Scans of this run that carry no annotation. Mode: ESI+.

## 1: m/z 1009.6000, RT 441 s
over 50% at m/z 941.616, 942.622.
20 to 50% at m/z 685.374.
5 to 20% at m/z 659.378, 686.390, 943.644.
up to 5% at m/z 85.030, 138.149, 219.865, 347.100, 365.675, 405.140, 523.333, 660.374, 706.247, 940.621, 946.305, 957.201, 969.412.

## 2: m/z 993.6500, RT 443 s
over 50% at m/z 993.647.
20 to 50% at m/z 683.362.
5 to 20% at m/z 85.030, 405.143, 684.374, 713.418.
up to 5% at m/z 81.071, 91.041, 97.029, 109.103, 127.040, 241.844, 256.890, 347.098, 348.873, 406.223, 521.312, 551.359, 714.429, 922.545.

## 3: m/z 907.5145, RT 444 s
over 50% at m/z 569.203, 628.216, 629.221, 630.221.
20 to 50% at m/z 495.165, 496.168, 497.169, 570.205, 597.195.
5 to 20% at m/z 541.207, 542.221, 553.223, 571.205, 598.210, 631.236.
up to 5% at m/z 441.195, 467.179, 474.935, 525.231, 528.212, 554.233, 596.196, 599.199.

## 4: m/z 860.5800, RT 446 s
over 50% at m/z 792.595, 793.599.
5 to 20% at m/z 794.602.
up to 5% at m/z 482.319, 635.463, 792.384.

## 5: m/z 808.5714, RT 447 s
over 50% at m/z 184.076, 255.236, 283.263, 808.576.
20 to 50% at m/z 86.098, 146.984.
5 to 20% at m/z 81.071, 85.077, 89.061, 93.071, 95.087, 96.025, 97.102, 227.203, 269.250, 523.333, 625.527, 688.982.
up to 5% at m/z 85.102.

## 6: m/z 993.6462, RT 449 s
over 50% at m/z 993.646.
20 to 50% at m/z 683.362.
5 to 20% at m/z 85.030, 405.142, 684.375, 713.421.
up to 5% at m/z 97.030, 127.041, 182.782, 333.063, 347.101, 689.487, 750.420, 775.721.

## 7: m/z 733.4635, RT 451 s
over 50% at m/z 134.982, 621.485.
20 to 50% at m/z 81.071, 622.486.
5 to 20% at m/z 95.087, 109.102, 123.118, 184.075.
up to 5% at m/z 79.055, 83.087, 93.071, 104.049, 105.071, 107.087, 121.102, 135.119, 173.193, 257.710, 308.366, 599.513, 623.500.

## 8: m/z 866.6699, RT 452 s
over 50% at m/z 866.669.
up to 5% at m/z 175.056, 184.074, 500.327, 501.326, 731.469.

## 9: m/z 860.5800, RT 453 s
over 50% at m/z 792.596, 793.600.
5 to 20% at m/z 635.465, 794.601.
up to 5% at m/z 104.993, 636.477.

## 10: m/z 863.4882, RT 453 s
over 50% at m/z 637.481.
20 to 50% at m/z 638.484.
5 to 20% at m/z 375.256, 377.271, 603.285, 639.498, 794.604, 863.483.
up to 5% at m/z 81.071, 95.087, 100.050, 103.052, 200.167, 216.811, 243.928, 329.033, 376.261, 583.261, 601.275, 795.617.

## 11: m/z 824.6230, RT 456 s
over 50% at m/z 824.621.
up to 5% at m/z 81.071, 205.058, 273.197, 306.016, 331.707, 413.385, 452.985, 481.535, 756.473.

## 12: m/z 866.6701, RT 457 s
over 50% at m/z 866.669.
up to 5% at m/z 89.894, 184.075, 230.021, 253.954, 322.956, 500.326, 524.705, 731.472, 732.468, 779.307, 779.549.

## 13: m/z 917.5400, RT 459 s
over 50% at m/z 474.205, 534.224.
20 to 50% at m/z 475.210, 487.215, 506.231, 533.215, 589.244, 620.261, 621.265, 917.539.
5 to 20% at m/z 146.983, 473.206, 488.224, 507.235, 519.215, 520.214, 529.234, 535.240, 547.243, 560.249, 561.250, 562.265, 590.253, 607.261, 649.283, 781.571, 792.608, 900.544, 901.556.
up to 5% at m/z 445.210, 446.215, 474.141, 535.163, 588.244, 605.256, 899.546.

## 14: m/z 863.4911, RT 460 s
over 50% at m/z 637.480.
20 to 50% at m/z 638.482, 863.489.
5 to 20% at m/z 375.257, 377.273, 583.262, 794.610.
up to 5% at m/z 81.071, 117.092, 198.975, 270.989, 288.774, 301.215, 329.033, 341.056, 376.259, 505.325, 636.471, 639.498, 729.450, 751.976.

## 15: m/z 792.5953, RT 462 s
over 50% at m/z 792.596.
5 to 20% at m/z 198.974.
up to 5% at m/z 81.071, 86.098, 95.087, 146.982, 184.073, 281.251, 283.267, 482.307, 511.304, 537.311, 630.545.

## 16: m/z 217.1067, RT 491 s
over 50% at m/z 155.070, 194.943, 217.106.
20 to 50% at m/z 87.045, 111.045, 158.083, 173.083.
5 to 20% at m/z 83.050, 86.061, 101.061, 129.056, 156.075, 157.028, 172.955, 190.965, 193.950, 195.946.
up to 5% at m/z 84.961, 172.098, 174.086.

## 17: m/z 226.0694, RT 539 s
over 50% at m/z 158.081.
20 to 50% at m/z 90.977.
5 to 20% at m/z 159.086, 163.942, 165.044, 170.083, 181.953, 184.971, 208.063.
up to 5% at m/z 86.061, 105.936, 113.964, 128.952, 138.978, 155.059, 160.098, 180.067, 202.786, 203.941.

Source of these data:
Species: Zea mays
MS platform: Q-Exactive
Study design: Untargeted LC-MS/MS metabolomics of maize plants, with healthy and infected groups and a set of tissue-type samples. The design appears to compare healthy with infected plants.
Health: infected
Method: Q-Exactive LC-MS/MS
Study: 3D-Maize I
Keywords: Maize, Metabolomics, LC-MS/MS
